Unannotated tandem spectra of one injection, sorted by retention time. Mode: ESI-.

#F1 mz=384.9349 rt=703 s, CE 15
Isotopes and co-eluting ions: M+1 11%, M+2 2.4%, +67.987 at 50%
{"mz": [94.901, 101.933, 112.987, 115.943, 116.930, 171.012, 216.888, 249.992, 250.034, 262.122, 287.043, 288.099, 326.275, 366.174], "intensity": [197, 281, 929, 211, 999, 239, 281, 267, 366, 394, 281, 324, 577, 295]}

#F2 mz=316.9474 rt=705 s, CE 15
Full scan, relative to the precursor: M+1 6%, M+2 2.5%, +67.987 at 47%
{"mz": [105.070, 113.037, 122.905, 127.830, 136.101, 142.940, 190.934, 203.898, 205.802, 208.081, 238.178, 250.071, 304.181, 308.243], "intensity": [367, 365, 323, 507, 999, 938, 815, 323, 615, 492, 384, 353, 722, 353]}

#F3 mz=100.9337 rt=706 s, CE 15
{"mz": [83.930, 87.993], "intensity": [999, 908]}

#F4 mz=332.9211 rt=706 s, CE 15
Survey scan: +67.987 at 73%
{"mz": [62.064, 96.958, 105.032, 112.985, 147.061, 205.979, 243.083, 256.099, 265.044, 265.148, 266.145, 267.144, 273.186, 289.085], "intensity": [242, 999, 532, 610, 376, 221, 208, 234, 402, 338, 260, 376, 208, 376]}

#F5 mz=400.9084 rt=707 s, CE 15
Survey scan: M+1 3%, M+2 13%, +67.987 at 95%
{"mz": [112.985, 160.001, 198.866, 209.082, 215.034], "intensity": [851, 302, 197, 999, 342]}

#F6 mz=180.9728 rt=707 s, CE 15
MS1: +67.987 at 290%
{"mz": [116.930, 119.051, 143.900, 152.017], "intensity": [605, 575, 515, 999]}

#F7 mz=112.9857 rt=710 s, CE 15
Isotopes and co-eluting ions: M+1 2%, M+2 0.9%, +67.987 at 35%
{"mz": [50.660, 52.497, 53.588, 63.522, 71.810, 73.122, 77.553, 78.307, 82.480, 86.974, 99.926, 107.790, 108.172, 109.433], "intensity": [523, 571, 595, 806, 571, 619, 999, 595, 952, 666, 880, 976, 809, 952]}

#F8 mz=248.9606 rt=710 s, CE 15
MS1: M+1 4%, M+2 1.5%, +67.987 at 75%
{"mz": [115.944, 161.086, 176.929, 209.071], "intensity": [820, 571, 571, 999]}

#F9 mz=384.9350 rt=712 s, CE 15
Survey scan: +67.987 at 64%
{"mz": [112.985, 112.990, 113.137, 141.074, 155.035, 225.089, 235.884, 304.208, 341.195], "intensity": [999, 145, 230, 294, 151, 111, 127, 461, 246]}

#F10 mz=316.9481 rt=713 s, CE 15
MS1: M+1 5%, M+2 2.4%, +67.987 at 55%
{"mz": [54.939, 102.943, 112.986, 133.894, 150.877, 157.912, 174.003, 235.731, 239.257, 276.130, 276.227, 277.079, 306.259, 306.859], "intensity": [187, 186, 999, 219, 206, 277, 374, 271, 561, 239, 277, 263, 213, 374]}

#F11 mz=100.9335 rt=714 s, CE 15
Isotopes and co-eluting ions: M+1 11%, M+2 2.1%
{"mz": [99.927], "intensity": [999]}

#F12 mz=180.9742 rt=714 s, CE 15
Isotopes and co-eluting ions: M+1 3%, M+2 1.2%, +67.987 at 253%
{"mz": [100.824], "intensity": [999]}

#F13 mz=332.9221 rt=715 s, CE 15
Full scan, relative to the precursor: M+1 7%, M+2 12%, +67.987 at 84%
{"mz": [112.985, 170.075, 204.070], "intensity": [910, 999, 755]}

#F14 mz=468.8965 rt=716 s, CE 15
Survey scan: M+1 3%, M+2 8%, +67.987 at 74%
{"mz": [57.074, 112.986, 113.988, 162.911, 193.857, 248.952, 298.002, 347.169, 421.205, 427.194], "intensity": [77, 999, 105, 162, 125, 61, 154, 77, 122, 110]}

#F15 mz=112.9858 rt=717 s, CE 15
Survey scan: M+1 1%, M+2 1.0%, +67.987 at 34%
{"mz": [51.391, 54.925, 55.305, 57.487, 67.660, 76.375, 77.206, 83.247, 83.938, 86.219, 92.225, 97.815, 105.933, 108.206], "intensity": [530, 333, 394, 545, 999, 255, 257, 257, 500, 272, 423, 303, 318, 530]}

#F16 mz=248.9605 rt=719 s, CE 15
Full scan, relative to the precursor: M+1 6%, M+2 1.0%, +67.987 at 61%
{"mz": [63.116, 112.988, 155.943, 167.131], "intensity": [958, 991, 958, 999]}

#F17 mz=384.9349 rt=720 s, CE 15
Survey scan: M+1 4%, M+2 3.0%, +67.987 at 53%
{"mz": [91.974, 112.986, 164.036, 167.048, 222.999, 225.067, 290.689, 298.837, 304.902, 311.168, 313.254, 325.190, 340.177], "intensity": [536, 508, 486, 658, 366, 658, 682, 585, 585, 390, 390, 999, 366]}

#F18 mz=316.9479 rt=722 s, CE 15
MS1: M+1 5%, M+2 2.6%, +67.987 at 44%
{"mz": [87.016, 112.986, 121.032, 132.926, 156.077, 159.046, 200.045, 207.873, 226.064, 234.963, 256.886, 262.150, 283.175, 291.115], "intensity": [511, 688, 533, 910, 755, 687, 932, 910, 710, 932, 599, 821, 999, 644]}

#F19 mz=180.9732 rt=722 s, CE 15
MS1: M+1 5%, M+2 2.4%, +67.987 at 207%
{"mz": [102.875, 109.431], "intensity": [576, 999]}

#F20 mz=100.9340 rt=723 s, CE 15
{"mz": [100.713, 100.934], "intensity": [389, 999]}

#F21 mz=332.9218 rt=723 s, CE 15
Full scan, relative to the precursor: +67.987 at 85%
{"mz": [69.964, 112.988, 179.035, 195.052, 223.029, 249.152, 265.047, 268.989, 315.017], "intensity": [516, 540, 516, 870, 999, 644, 483, 644, 774]}

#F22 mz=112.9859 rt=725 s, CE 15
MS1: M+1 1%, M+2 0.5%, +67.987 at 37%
{"mz": [57.025, 62.037, 79.093, 95.935], "intensity": [562, 500, 999, 468]}

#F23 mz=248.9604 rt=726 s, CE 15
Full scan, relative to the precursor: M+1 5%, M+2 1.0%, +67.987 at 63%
{"mz": [52.942, 112.988, 116.928, 117.023, 124.999, 163.858, 206.141, 218.080, 232.061], "intensity": [559, 390, 322, 372, 322, 457, 406, 999, 254]}

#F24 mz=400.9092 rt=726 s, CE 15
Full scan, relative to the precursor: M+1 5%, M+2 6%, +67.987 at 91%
{"mz": [112.986, 114.989, 149.011, 150.916, 167.035, 177.927, 231.069, 265.147, 266.180, 287.995, 289.108, 308.094, 313.079], "intensity": [999, 170, 134, 367, 170, 170, 349, 250, 179, 358, 125, 286, 591]}

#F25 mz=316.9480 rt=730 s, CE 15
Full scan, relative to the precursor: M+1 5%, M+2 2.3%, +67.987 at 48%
{"mz": [61.930, 81.963, 112.083, 112.153, 121.902, 156.175, 160.866, 167.037, 214.174, 216.272, 222.806, 238.970, 255.892, 274.758], "intensity": [271, 629, 271, 382, 358, 506, 345, 296, 592, 542, 284, 444, 999, 345]}

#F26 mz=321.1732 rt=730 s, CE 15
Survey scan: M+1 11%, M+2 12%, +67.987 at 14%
{"mz": [80.964, 83.930, 109.061, 183.013, 190.050, 193.118, 195.011, 215.142, 234.978, 240.988, 276.897, 293.140, 295.137, 321.177], "intensity": [448, 343, 282, 461, 282, 346, 205, 230, 448, 218, 307, 256, 243, 999]}

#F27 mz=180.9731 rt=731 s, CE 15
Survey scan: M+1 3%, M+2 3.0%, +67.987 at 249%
{"mz": [83.025, 139.017], "intensity": [823, 999]}

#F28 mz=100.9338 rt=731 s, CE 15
{"mz": [99.928, 100.932], "intensity": [588, 999]}

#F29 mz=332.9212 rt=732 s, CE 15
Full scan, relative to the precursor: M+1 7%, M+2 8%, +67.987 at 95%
{"mz": [96.958, 112.985, 113.141, 116.930, 167.036, 190.023, 226.111, 265.049, 266.147, 277.028, 294.013], "intensity": [339, 464, 624, 856, 428, 357, 500, 446, 268, 339, 999]}

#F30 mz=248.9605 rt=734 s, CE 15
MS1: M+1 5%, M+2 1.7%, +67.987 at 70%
{"mz": [68.994, 112.987, 166.889, 177.144, 183.070, 190.087, 194.040, 198.077, 218.071, 224.047], "intensity": [500, 999, 456, 326, 304, 326, 413, 673, 391, 391]}

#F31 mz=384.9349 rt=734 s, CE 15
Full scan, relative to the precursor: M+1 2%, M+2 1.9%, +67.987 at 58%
{"mz": [101.942, 112.987, 118.927, 165.979, 233.936, 243.197, 298.867, 311.168, 321.173], "intensity": [338, 999, 938, 446, 338, 307, 307, 492, 338]}

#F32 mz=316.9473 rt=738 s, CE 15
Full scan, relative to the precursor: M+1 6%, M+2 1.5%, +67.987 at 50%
{"mz": [51.056, 55.008, 61.904, 80.966, 112.986, 133.031, 146.955, 152.842, 171.073, 178.112, 290.111, 303.780, 306.727, 307.355], "intensity": [529, 488, 577, 639, 488, 400, 466, 977, 888, 466, 533, 621, 999, 577]}

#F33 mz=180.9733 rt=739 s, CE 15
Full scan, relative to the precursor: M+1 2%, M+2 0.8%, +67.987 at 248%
{"mz": [112.924, 125.025, 125.055, 138.056], "intensity": [484, 999, 454, 515]}

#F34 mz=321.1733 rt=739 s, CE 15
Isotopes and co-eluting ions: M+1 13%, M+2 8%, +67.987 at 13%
{"mz": [80.966, 147.083, 182.064, 183.012, 185.123, 197.032, 198.091, 207.971, 211.039, 237.137, 251.074, 254.931, 297.246, 321.177], "intensity": [414, 343, 273, 999, 250, 180, 125, 203, 164, 203, 172, 273, 265, 187]}

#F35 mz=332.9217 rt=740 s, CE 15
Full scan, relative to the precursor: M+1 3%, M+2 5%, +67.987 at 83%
{"mz": [110.021, 112.986, 167.071, 196.943, 197.060, 199.850, 235.046, 236.208, 239.080, 292.087, 297.826], "intensity": [779, 975, 585, 487, 487, 536, 439, 463, 755, 975, 999]}

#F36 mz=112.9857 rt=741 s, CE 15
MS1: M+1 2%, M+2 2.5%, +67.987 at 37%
{"mz": [52.638, 53.738, 60.620, 66.369, 69.505, 72.471, 84.512, 85.389, 89.327, 92.500, 93.650, 96.560, 104.466], "intensity": [511, 481, 374, 532, 999, 340, 468, 745, 383, 319, 596, 468, 787]}

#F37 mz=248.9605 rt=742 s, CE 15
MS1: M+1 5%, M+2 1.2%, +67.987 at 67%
{"mz": [137.060, 140.815, 149.070, 166.046, 205.964, 208.096, 229.197, 234.114], "intensity": [477, 999, 599, 300, 300, 500, 340, 380]}

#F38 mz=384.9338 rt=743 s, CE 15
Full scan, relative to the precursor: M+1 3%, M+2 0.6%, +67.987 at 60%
{"mz": [112.987, 117.930, 123.008, 165.015, 181.048, 320.226, 321.171, 327.037], "intensity": [779, 512, 439, 536, 999, 853, 341, 975]}

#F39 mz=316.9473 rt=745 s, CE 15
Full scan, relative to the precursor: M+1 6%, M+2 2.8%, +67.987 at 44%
{"mz": [82.953, 84.901, 112.985, 117.058, 138.913, 212.869, 217.000, 226.845, 230.236, 244.957, 266.733, 280.338, 298.054, 312.700], "intensity": [296, 333, 999, 361, 250, 462, 314, 324, 259, 259, 259, 268, 351, 694]}

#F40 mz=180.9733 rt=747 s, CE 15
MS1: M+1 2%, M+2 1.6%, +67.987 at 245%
{"mz": [51.530, 109.287], "intensity": [761, 999]}

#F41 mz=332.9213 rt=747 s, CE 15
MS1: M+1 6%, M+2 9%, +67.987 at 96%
{"mz": [112.985, 119.049, 129.978, 135.005, 142.991, 184.019, 227.108, 229.239, 265.044, 313.257], "intensity": [999, 261, 315, 207, 180, 151, 189, 135, 153, 180]}

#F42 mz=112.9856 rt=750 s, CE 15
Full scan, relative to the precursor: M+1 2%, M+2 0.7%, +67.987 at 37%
{"mz": [54.988, 56.979, 72.039, 85.074, 97.931, 98.961, 102.879], "intensity": [500, 466, 999, 500, 733, 595, 653]}

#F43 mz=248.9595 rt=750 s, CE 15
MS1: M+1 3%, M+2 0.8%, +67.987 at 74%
{"mz": [112.989, 121.033, 166.993, 167.028, 189.095, 191.948, 204.963], "intensity": [515, 726, 454, 878, 999, 424, 605]}

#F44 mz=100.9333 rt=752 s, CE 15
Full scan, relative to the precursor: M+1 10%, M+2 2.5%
{"mz": [95.773, 100.935], "intensity": [594, 999]}

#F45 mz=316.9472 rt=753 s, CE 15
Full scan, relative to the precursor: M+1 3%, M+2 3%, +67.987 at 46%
{"mz": [65.887, 77.972, 95.888, 112.984, 155.083, 200.851, 212.948, 222.260, 250.773, 287.285, 288.855, 290.230, 291.863, 305.354], "intensity": [519, 453, 360, 999, 466, 346, 733, 386, 386, 586, 666, 453, 480, 346]}

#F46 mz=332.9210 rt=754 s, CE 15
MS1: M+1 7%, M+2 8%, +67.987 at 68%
{"mz": [96.960, 112.987, 122.035, 131.136, 151.020, 198.941, 265.047, 265.075, 270.830, 275.116, 288.222], "intensity": [372, 948, 237, 254, 305, 677, 254, 254, 322, 271, 999]}

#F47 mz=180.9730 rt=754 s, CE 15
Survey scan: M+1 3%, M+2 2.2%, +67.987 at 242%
{"mz": [83.025, 93.392, 109.028], "intensity": [999, 599, 679]}

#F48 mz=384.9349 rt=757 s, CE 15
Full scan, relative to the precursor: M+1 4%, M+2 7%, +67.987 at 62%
{"mz": [106.986, 112.986, 141.000, 143.894, 183.014, 190.992, 203.033, 247.994, 251.999, 311.168, 318.085, 320.848, 339.199, 359.007], "intensity": [240, 799, 280, 240, 999, 413, 400, 533, 333, 320, 253, 333, 360, 266]}

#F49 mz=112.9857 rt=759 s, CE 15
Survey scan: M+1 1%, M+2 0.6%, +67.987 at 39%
{"mz": [99.925], "intensity": [999]}

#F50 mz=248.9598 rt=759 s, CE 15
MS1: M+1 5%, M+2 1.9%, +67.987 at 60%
{"mz": [100.931, 112.987, 144.895, 205.005, 234.110], "intensity": [999, 508, 311, 246, 360]}

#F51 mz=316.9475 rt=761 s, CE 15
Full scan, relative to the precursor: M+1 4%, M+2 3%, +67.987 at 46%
{"mz": [52.047, 75.936, 83.962, 111.023, 112.134, 130.064, 170.944, 199.017, 203.136, 219.070, 263.962, 264.296, 289.016, 294.159], "intensity": [388, 397, 388, 328, 477, 343, 611, 477, 417, 999, 403, 641, 641, 820]}

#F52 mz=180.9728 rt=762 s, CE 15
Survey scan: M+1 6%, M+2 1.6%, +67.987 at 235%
{"mz": [84.026, 119.051, 121.015, 140.011, 155.991], "intensity": [999, 519, 300, 879, 320]}

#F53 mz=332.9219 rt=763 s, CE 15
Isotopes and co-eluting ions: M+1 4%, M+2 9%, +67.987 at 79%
{"mz": [106.041, 138.024, 188.084, 197.067, 217.976, 235.952, 248.056, 265.149, 267.052, 284.869, 294.086, 306.025, 307.112], "intensity": [487, 666, 487, 384, 384, 999, 538, 512, 589, 487, 487, 410, 563]}

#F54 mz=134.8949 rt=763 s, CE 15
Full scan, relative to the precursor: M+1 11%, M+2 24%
{"mz": [92.051, 99.926, 134.895], "intensity": [480, 999, 839]}

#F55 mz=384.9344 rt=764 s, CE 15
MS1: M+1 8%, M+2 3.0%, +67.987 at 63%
{"mz": [96.940, 101.943, 112.985, 112.991, 117.928, 187.008, 287.178, 312.755, 317.045, 348.135], "intensity": [467, 345, 999, 272, 400, 490, 400, 345, 418, 490]}

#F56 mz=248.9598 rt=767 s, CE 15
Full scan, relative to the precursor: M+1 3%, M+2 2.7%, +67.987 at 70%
{"mz": [124.054, 165.048, 179.955, 192.073, 204.026, 236.118], "intensity": [657, 736, 683, 999, 447, 500]}

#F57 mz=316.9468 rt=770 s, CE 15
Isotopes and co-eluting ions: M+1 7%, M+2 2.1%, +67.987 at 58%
{"mz": [90.935, 108.848, 112.039, 114.845, 147.061, 188.176, 205.069, 216.991, 217.081, 218.946, 251.999, 254.188, 254.890, 274.969], "intensity": [583, 483, 500, 999, 533, 433, 716, 466, 433, 416, 566, 649, 466, 433]}

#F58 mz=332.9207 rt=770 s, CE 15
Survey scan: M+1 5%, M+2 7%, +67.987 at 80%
{"mz": [100.932, 112.983, 116.929, 200.069, 254.085, 265.050, 265.144, 265.153, 271.814, 313.250, 314.007], "intensity": [526, 403, 999, 263, 350, 771, 508, 438, 263, 596, 263]}

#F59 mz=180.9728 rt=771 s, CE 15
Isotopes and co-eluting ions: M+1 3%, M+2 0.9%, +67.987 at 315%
{"mz": [83.022, 119.039, 119.049, 119.053], "intensity": [589, 896, 639, 999]}

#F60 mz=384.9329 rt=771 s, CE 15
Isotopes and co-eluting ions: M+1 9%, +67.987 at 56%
{"mz": [112.985, 119.038, 169.083, 185.117, 235.077, 256.175, 313.258, 321.215, 355.130, 356.027], "intensity": [999, 233, 342, 329, 547, 205, 246, 329, 233, 260]}

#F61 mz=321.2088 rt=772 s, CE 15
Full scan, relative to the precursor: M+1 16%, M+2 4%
{"mz": [96.960, 98.955, 101.923, 119.047, 120.059, 144.013, 169.026, 183.012, 196.021, 197.028, 224.054, 237.058, 293.119, 321.209], "intensity": [406, 35, 91, 44, 75, 38, 49, 393, 64, 162, 55, 38, 120, 999]}

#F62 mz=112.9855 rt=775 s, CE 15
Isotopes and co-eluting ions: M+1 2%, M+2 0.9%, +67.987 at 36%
{"mz": [51.570, 77.619, 82.160, 99.924], "intensity": [666, 761, 951, 999]}

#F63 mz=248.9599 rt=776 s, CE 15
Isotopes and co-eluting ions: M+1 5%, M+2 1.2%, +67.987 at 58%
{"mz": [120.059, 151.035, 154.026, 161.965, 235.121], "intensity": [999, 500, 531, 558, 718]}

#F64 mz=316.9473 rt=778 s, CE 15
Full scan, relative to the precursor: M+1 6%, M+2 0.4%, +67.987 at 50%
{"mz": [112.972, 112.987, 124.051, 160.920, 169.897, 174.052, 207.971, 210.081, 216.026, 230.103, 233.296, 242.897, 276.341, 304.233], "intensity": [405, 999, 716, 363, 373, 332, 446, 342, 321, 467, 436, 363, 436, 332]}

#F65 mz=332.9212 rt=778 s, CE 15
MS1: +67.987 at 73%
{"mz": [112.985, 140.044, 186.065, 197.051, 209.081, 233.972, 237.096, 261.105, 294.019], "intensity": [999, 484, 908, 636, 999, 454, 454, 424, 696]}

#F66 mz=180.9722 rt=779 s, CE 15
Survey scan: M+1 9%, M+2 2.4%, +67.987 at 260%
{"mz": [116.918], "intensity": [999]}

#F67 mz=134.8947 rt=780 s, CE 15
{"mz": [69.919, 93.034, 99.925, 134.895], "intensity": [575, 272, 818, 999]}

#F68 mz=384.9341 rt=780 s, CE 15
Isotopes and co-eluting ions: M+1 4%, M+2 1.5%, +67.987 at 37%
{"mz": [112.984, 137.154, 159.101, 165.020, 165.979, 208.961, 286.117, 311.169, 357.154], "intensity": [416, 375, 396, 520, 312, 604, 396, 999, 770]}

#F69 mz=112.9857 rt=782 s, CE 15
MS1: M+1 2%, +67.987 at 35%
{"mz": [70.483, 80.575, 99.927], "intensity": [999, 706, 516]}

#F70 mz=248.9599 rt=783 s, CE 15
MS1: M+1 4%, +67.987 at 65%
{"mz": [74.013, 147.084, 150.061, 150.068, 160.064, 217.085, 234.109], "intensity": [999, 440, 400, 300, 420, 320, 400]}

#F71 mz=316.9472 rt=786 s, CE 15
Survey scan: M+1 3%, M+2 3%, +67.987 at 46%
{"mz": [99.979, 112.986, 132.970, 170.873, 178.912, 181.781, 207.969, 230.280, 236.729, 241.251, 272.108, 279.917, 287.035, 304.921], "intensity": [443, 922, 553, 461, 999, 430, 400, 446, 384, 522, 553, 400, 661, 615]}

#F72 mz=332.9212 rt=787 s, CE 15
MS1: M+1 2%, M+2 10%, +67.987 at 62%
{"mz": [112.108, 112.986, 122.035, 165.983, 232.992, 265.043, 272.085], "intensity": [595, 999, 666, 856, 928, 500, 619]}

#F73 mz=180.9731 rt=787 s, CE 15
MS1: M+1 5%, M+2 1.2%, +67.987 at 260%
{"mz": [123.032], "intensity": [999]}

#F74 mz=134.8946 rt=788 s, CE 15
{"mz": [68.238, 99.927, 134.895], "intensity": [428, 999, 451]}

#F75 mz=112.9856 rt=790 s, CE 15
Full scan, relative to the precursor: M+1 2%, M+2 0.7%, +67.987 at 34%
{"mz": [60.314, 94.296], "intensity": [792, 999]}

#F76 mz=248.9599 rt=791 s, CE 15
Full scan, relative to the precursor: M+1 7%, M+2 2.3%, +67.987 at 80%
{"mz": [116.928, 125.902, 150.002, 162.019, 178.977, 220.098], "intensity": [341, 999, 569, 910, 478, 341]}

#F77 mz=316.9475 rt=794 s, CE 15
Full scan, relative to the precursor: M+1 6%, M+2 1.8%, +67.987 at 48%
{"mz": [58.087, 76.965, 110.993, 112.985, 154.959, 206.074, 209.831, 212.894, 219.801, 228.060, 235.979, 274.722, 278.135, 312.795], "intensity": [353, 158, 343, 999, 206, 169, 279, 311, 153, 327, 211, 174, 206, 195]}

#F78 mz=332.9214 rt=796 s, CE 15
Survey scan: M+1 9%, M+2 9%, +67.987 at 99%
{"mz": [112.985, 112.990, 123.074, 129.979, 157.926, 257.745], "intensity": [999, 439, 225, 379, 589, 225]}

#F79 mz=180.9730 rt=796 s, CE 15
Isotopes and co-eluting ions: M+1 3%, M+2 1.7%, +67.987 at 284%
{"mz": [93.033, 99.925, 116.926, 153.028], "intensity": [318, 905, 754, 999]}

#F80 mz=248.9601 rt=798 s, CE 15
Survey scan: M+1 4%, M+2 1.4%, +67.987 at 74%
{"mz": [59.968, 65.973, 80.994, 82.003, 83.913, 100.038, 112.988, 127.856, 173.973, 187.044, 192.109, 215.265, 229.822, 243.259], "intensity": [462, 290, 279, 322, 623, 311, 430, 387, 301, 999, 365, 333, 408, 494]}

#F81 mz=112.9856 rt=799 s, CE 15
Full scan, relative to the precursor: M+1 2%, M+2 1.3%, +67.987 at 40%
{"mz": [59.954, 61.178], "intensity": [629, 999]}

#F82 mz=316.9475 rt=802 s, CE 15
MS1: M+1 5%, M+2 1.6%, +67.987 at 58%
{"mz": [73.036, 112.986, 137.836, 144.033, 171.154, 183.121, 185.165, 188.999, 208.994, 221.243, 247.050, 249.770, 251.783, 273.036], "intensity": [236, 999, 229, 230, 341, 329, 596, 248, 354, 360, 496, 242, 292, 230]}

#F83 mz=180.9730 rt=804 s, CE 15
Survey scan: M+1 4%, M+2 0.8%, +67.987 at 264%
{"mz": [108.022, 119.050, 132.904], "intensity": [922, 807, 999]}

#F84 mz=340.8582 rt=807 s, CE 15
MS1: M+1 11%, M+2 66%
{"mz": [59.965, 102.933, 102.936, 102.947, 104.927, 150.914, 165.903, 173.066, 183.011, 185.010, 200.026, 206.850, 208.869, 280.800], "intensity": [279, 543, 188, 300, 226, 286, 293, 193, 480, 213, 280, 999, 193, 320]}

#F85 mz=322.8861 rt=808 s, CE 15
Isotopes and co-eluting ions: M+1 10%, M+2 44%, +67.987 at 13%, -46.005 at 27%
{"mz": [86.977, 102.934, 119.909, 130.966, 141.884, 146.938, 167.861, 173.891, 174.957, 183.012, 184.019, 188.928, 197.030, 217.882], "intensity": [79, 111, 83, 240, 123, 68, 83, 121, 137, 999, 83, 83, 390, 79]}

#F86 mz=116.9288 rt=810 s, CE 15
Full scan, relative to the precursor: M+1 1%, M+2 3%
{"mz": [99.927, 100.927, 108.079, 116.929], "intensity": [999, 247, 113, 656]}

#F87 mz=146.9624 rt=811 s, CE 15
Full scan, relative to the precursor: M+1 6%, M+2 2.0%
{"mz": [84.710, 84.931, 118.973], "intensity": [999, 425, 340]}

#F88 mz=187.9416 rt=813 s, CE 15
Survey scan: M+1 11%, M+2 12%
{"mz": [99.927, 116.928, 142.065, 168.870], "intensity": [517, 705, 970, 999]}

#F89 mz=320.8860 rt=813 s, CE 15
{"mz": [99.927, 118.901, 146.960, 157.891, 162.840, 183.013, 188.857, 197.858, 199.851, 208.821, 211.036, 213.094, 283.791, 319.342], "intensity": [619, 493, 645, 367, 354, 999, 341, 291, 392, 354, 430, 594, 493, 455]}

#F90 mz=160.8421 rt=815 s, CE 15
{"mz": [145.890], "intensity": [999]}

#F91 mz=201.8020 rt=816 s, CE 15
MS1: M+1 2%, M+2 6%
{"mz": [53.506, 124.047, 148.893, 149.890], "intensity": [599, 733, 666, 999]}

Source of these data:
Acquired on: Waters SYNAPT G2-S
